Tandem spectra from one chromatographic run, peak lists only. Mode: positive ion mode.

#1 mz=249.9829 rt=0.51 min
80.9480 95
82.9450 98
90.9767 9
132.9877 10
150.0139 7
164.9302 46
191.0407 33
191.0772 10
192.0248 18
214.0066 100

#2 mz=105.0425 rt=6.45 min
58.0656 9
60.0812 100
61.0846 4
64.0162 57

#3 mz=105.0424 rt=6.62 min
58.0656 7
60.0812 100
61.0845 7
64.0162 44

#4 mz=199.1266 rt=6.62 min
90.9767 5
169.0794 23
181.1159 100
182.1185 5
199.1266 16

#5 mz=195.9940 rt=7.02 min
72.9374 9
113.9640 61
115.9643 7
131.9747 17
154.9905 100
155.0817 5
156.9907 8

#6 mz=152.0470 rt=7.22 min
87.0041 8
88.0043 8
99.0140 13
100.0288 4
110.0203 57
111.0204 100
112.0181 42
113.9639 14
115.9644 5
120.0258 4

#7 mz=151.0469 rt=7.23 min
87.0041 14
110.0202 100
111.0203 18
113.9638 20
131.9746 6

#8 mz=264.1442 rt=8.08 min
57.0043 6
75.8893 6
83.1164 6
133.0117 8
154.9420 10
172.9525 100
190.9632 28
195.9692 46
218.9847 10

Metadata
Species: Staphylococcus aureus
Instrument: Q Exactive
Preparation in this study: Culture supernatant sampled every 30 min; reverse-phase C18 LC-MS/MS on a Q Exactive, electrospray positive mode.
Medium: RPMI + 10% LB
Material: culture supernatant
Method: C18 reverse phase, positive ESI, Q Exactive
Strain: USA300
Time: 120 min
Title: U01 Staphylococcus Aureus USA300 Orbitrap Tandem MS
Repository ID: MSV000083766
